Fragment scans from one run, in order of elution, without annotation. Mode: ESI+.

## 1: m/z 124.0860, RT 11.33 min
115.971,6.0 / 124.088,100.0

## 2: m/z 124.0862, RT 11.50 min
123.089,10.0 / 123.964,1.6 / 124.038,11.1 / 124.085,100.0

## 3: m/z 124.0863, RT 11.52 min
123.075,10.1 / 123.962,4.4 / 124.039,11.4 / 124.087,100.0

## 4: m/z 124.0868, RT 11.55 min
123.094,5.6 / 123.951,12.9 / 124.034,21.9 / 124.087,100.0

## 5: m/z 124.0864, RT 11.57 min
116.972,2.2 / 124.087,100.0

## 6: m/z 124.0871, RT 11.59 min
83.061,10.4 / 124.087,100.0

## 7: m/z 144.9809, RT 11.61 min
85.043,14.4 / 103.955,5.1 / 121.965,100.0 / 122.968,6.8 / 123.967,14.6
131.961,33.5 / 134.961,3.9 / 144.983,63.1

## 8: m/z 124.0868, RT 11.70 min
83.064,8.1 / 124.087,100.0

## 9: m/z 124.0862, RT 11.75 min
82.032,4.3 / 124.086,100.0

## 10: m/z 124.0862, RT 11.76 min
123.090,12.2 / 123.958,4.6 / 124.037,18.8 / 124.087,100.0

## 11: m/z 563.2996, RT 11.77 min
145.027,5.2 / 177.048,5.7 / 201.068,5.5 / 282.280,5.2 / 339.247,6.7
368.786,5.2 / 405.209,7.7 / 408.218,5.7 / 419.226,11.2 / 432.225,5.0
433.194,7.0 / 433.231,5.5 / 441.817,6.0 / 447.222,18.9 / 448.223,9.0
456.915,7.7 / 461.243,8.2 / 476.222,5.0 / 535.286,8.0 / 537.034,5.5
560.378,5.5 / 563.300,100.0

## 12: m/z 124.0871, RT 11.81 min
123.090,20.8 / 123.966,3.9 / 124.034,13.9 / 124.086,100.0

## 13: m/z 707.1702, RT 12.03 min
151.047,1.8 / 177.038,1.9 / 180.939,1.9 / 195.978,2.2 / 205.017,2.2
225.029,3.3 / 225.053,2.9 / 299.082,1.8 / 302.066,2.0 / 309.891,1.9
356.060,1.8 / 360.029,2.8 / 371.111,1.6 / 372.102,2.3 / 373.097,2.0
374.097,2.0 / 375.261,2.0 / 396.009,1.6 / 447.119,2.2 / 677.824,1.8
705.426,2.0 / 707.167,100.0

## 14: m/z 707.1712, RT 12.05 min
92.060,0.8 / 123.060,1.2 / 167.062,0.8 / 207.037,0.8 / 223.062,1.8
225.058,1.5 / 227.054,0.8 / 285.002,0.9 / 299.054,2.6 / 300.062,1.4
342.012,0.7 / 356.072,0.8 / 357.078,0.8 / 371.108,0.7 / 372.100,3.5
373.097,3.1 / 374.103,1.0 / 447.123,1.0 / 569.005,0.8 / 661.480,0.9
704.414,0.7 / 707.169,100.0

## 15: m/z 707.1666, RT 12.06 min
176.983,1.5 / 223.059,1.4 / 225.085,1.1 / 228.019,1.0 / 261.170,1.2
284.039,1.1 / 295.896,1.0 / 299.056,1.7 / 358.080,1.1 / 371.104,3.0
372.105,1.8 / 373.078,1.1 / 374.100,1.2 / 430.090,1.1 / 439.211,1.1
445.118,2.7 / 446.122,1.4 / 447.121,1.4 / 580.107,1.5 / 680.956,3.9
704.795,1.1 / 707.166,100.0

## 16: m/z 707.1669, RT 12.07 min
123.079,3.3 / 187.898,2.8 / 225.057,3.6 / 266.047,4.6 / 285.014,2.8
297.080,3.2 / 301.065,6.0 / 356.070,4.2 / 371.971,4.4 / 372.108,4.6
373.076,2.8 / 373.885,3.7 / 375.134,3.1 / 375.284,4.2 / 384.771,3.3
403.015,4.2 / 477.820,5.3 / 577.336,3.1 / 642.516,3.3 / 698.457,3.6
704.516,3.5 / 707.161,100.0

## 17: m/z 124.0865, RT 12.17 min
97.062,3.6 / 124.087,100.0

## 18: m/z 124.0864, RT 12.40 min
83.062,3.1 / 124.087,100.0

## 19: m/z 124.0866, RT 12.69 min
83.063,1.9 / 124.086,100.0

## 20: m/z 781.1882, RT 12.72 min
149.045,2.0 / 155.177,1.4 / 224.067,1.7 / 225.042,5.3 / 226.035,1.5
285.016,1.8 / 286.021,1.7 / 299.062,4.6 / 356.071,1.7 / 360.035,1.8
371.104,3.8 / 372.116,2.2 / 373.101,2.1 / 373.132,1.5 / 430.100,2.1
445.123,2.1 / 446.116,1.7 / 447.117,1.8 / 648.801,1.3 / 696.886,1.3
755.967,1.4 / 781.190,100.0

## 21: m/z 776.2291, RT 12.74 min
149.044,32.1 / 167.055,16.1 / 184.898,18.7 / 223.069,28.0 / 225.045,73.0
267.001,21.2 / 269.740,16.6 / 281.053,26.4 / 285.011,62.2 / 299.065,51.8
300.067,44.6 / 355.072,53.4 / 356.071,20.2 / 359.030,28.0 / 360.031,24.4
371.100,100.0 / 372.096,30.6 / 373.103,23.8 / 429.092,22.3 / 441.858,16.1
445.118,38.3 / 446.121,17.6

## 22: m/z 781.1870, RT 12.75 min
132.984,1.6 / 164.962,1.7 / 207.045,1.7 / 223.063,3.5 / 224.074,2.0
225.049,2.4 / 273.921,1.5 / 285.021,2.2 / 297.079,2.0 / 299.061,3.7
301.061,4.1 / 357.066,4.2 / 361.030,1.6 / 371.106,4.6 / 372.096,4.0
373.101,7.5 / 430.090,2.2 / 445.121,1.5 / 504.114,2.3 / 506.104,3.5
779.505,2.5 / 781.187,100.0

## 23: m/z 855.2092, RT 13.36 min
208.033,3.7 / 223.061,7.5 / 224.061,3.9 / 226.049,4.2 / 227.008,3.2
297.082,4.0 / 299.056,6.1 / 300.062,9.4 / 355.071,9.3 / 356.073,6.9
357.068,5.5 / 359.028,5.0 / 371.100,16.1 / 372.100,17.4 / 373.097,9.0
430.088,5.9 / 445.118,9.0 / 447.119,8.3 / 504.108,5.1 / 505.116,3.3
851.576,3.7 / 855.206,100.0

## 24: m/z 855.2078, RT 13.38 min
225.059,3.0 / 267.996,3.2 / 283.065,2.7 / 285.010,6.7 / 299.057,3.9
302.061,2.7 / 342.022,2.6 / 355.066,9.4 / 356.069,8.4 / 357.078,7.0
359.028,4.6 / 360.028,2.9 / 362.037,2.6 / 371.103,14.3 / 372.096,5.3
373.098,11.5 / 374.097,3.0 / 431.085,2.7 / 445.124,5.4 / 446.120,7.5
447.121,5.4 / 855.209,100.0

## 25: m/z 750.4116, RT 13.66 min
159.115,5.4 / 189.156,4.7 / 219.096,9.6 / 271.080,5.2 / 317.039,5.4
333.069,4.9 / 387.210,9.1 / 433.128,5.9 / 471.163,6.1 / 487.164,6.6
488.187,5.1 / 521.234,4.9 / 555.292,6.1 / 677.337,8.8 / 693.357,24.7
694.361,12.7 / 695.343,14.9 / 708.872,6.4 / 709.391,100.0 / 710.388,64.6
711.384,49.2 / 712.391,24.5

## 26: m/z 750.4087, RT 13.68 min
173.150,3.5 / 215.022,3.9 / 219.104,3.4 / 271.092,8.3 / 295.941,3.9
325.128,3.5 / 410.237,3.9 / 415.214,4.1 / 425.221,4.3 / 431.120,5.2
521.230,3.8 / 631.438,7.6 / 653.330,4.8 / 693.354,13.2 / 694.359,9.0
695.349,5.6 / 709.382,100.0 / 710.389,31.4 / 710.512,4.5 / 711.376,51.1
712.381,13.3 / 713.374,3.6

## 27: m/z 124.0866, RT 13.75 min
123.092,9.2 / 123.965,8.8 / 124.039,11.3 / 124.057,4.9 / 124.087,100.0

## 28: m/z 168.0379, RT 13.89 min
97.075,14.2 / 109.003,7.3 / 109.064,7.3 / 127.016,10.5 / 151.013,22.7
152.013,8.1 / 168.037,100.0

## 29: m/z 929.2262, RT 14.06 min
226.045,5.7 / 250.962,3.5 / 281.044,3.3 / 285.008,4.0 / 299.062,8.8
301.060,5.9 / 350.882,3.3 / 355.069,12.4 / 355.921,4.3 / 356.071,14.6
358.066,3.8 / 359.034,4.2 / 360.027,3.9 / 371.101,12.2 / 372.109,12.7
373.107,6.4 / 374.100,3.9 / 429.089,4.2 / 446.124,8.8 / 590.914,3.3
927.257,4.8 / 929.228,100.0

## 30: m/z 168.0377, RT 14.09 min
82.028,9.6 / 85.045,9.6 / 126.081,9.2 / 140.997,11.2 / 150.990,19.6
151.009,44.4 / 157.979,8.4 / 168.039,100.0

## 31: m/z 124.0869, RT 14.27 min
83.060,1.4 / 124.087,100.0

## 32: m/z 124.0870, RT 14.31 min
108.056,1.6 / 124.087,100.0

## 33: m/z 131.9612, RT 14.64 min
86.097,9.3 / 97.013,7.8 / 98.854,23.4 / 100.016,12.5 / 102.957,7.4
116.969,8.6 / 121.967,100.0 / 123.965,7.4

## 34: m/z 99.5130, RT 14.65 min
79.000,13.6 / 84.996,6.6 / 88.008,31.2 / 89.003,20.3 / 97.012,100.0
98.008,35.9

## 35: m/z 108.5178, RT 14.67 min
86.009,9.1 / 88.004,8.1 / 93.952,9.7 / 97.010,10.7 / 98.015,100.0
98.917,3.9 / 103.016,9.1 / 106.031,16.9

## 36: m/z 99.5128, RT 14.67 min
74.941,6.7 / 75.935,2.8 / 79.000,3.9 / 88.005,45.3 / 88.022,5.7
88.084,4.4 / 89.003,22.2 / 97.010,100.0 / 98.007,17.2

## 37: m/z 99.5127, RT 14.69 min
87.009,3.0 / 88.003,23.4 / 89.003,8.4 / 91.009,4.5 / 96.012,3.0
96.896,2.7 / 97.009,100.0 / 98.007,3.5

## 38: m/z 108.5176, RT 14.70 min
78.001,11.0 / 85.054,7.4 / 86.006,15.7 / 86.114,6.5 / 87.005,53.1
90.065,3.3 / 96.009,100.0 / 97.026,10.4 / 98.015,41.6 / 106.033,22.0
107.001,6.8

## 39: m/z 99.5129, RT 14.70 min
79.020,9.2 / 87.004,28.9 / 88.006,85.9 / 89.002,10.4 / 96.009,45.0
97.009,100.0 / 97.034,33.7 / 97.989,9.2 / 98.009,46.6

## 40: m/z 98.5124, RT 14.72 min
74.936,4.1 / 77.999,4.4 / 86.007,9.2 / 87.005,100.0 / 87.117,5.3
88.007,8.3 / 88.021,5.3 / 88.953,2.9 / 90.950,4.5 / 91.124,2.4
93.000,5.8 / 95.006,9.1 / 96.010,48.0 / 96.111,2.4 / 97.011,28.9

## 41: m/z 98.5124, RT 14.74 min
77.999,10.0 / 83.973,2.9 / 86.007,12.3 / 87.004,99.1 / 87.092,2.9
88.002,6.7 / 88.952,3.1 / 90.949,7.2 / 96.010,100.0 / 97.011,21.7

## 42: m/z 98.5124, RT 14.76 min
78.002,6.7 / 86.003,3.7 / 87.005,100.0 / 87.045,5.0 / 88.024,8.1
89.938,2.4 / 90.007,2.9 / 90.947,4.7 / 96.010,69.4 / 96.067,3.8
97.010,15.5

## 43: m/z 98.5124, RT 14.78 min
87.005,100.0 / 88.006,5.3 / 88.018,4.4 / 88.952,3.0 / 95.010,12.9
96.010,75.9 / 97.011,12.9

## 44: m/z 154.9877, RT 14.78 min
84.958,16.0 / 105.955,9.0 / 106.940,8.0 / 109.995,15.1 / 112.984,9.0
113.964,100.0 / 124.951,8.5 / 128.953,7.6 / 131.949,17.0 / 131.974,37.7
132.829,8.5 / 132.978,5.7 / 142.966,11.8 / 150.965,9.4

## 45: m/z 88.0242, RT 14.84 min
86.008,100.0 / 86.505,17.1

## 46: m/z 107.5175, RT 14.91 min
86.008,100.0 / 88.937,22.7 / 97.031,42.3 / 104.016,27.8 / 105.013,53.6

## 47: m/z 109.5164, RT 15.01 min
77.002,2.4 / 78.001,8.6 / 87.005,100.0 / 88.005,13.3 / 90.948,8.0
95.012,3.8 / 96.010,55.4 / 97.012,8.6 / 98.011,7.2 / 99.013,6.5
99.949,3.2 / 105.016,2.3 / 107.014,4.2 / 107.949,2.6

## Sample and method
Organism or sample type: Citrus sinensis
Instrument: maXis 4G
Material: leaf
Extract: ethanol (100%)
Project: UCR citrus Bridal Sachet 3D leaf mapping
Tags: citrus, orange, HLB, greening, leaf
Accession: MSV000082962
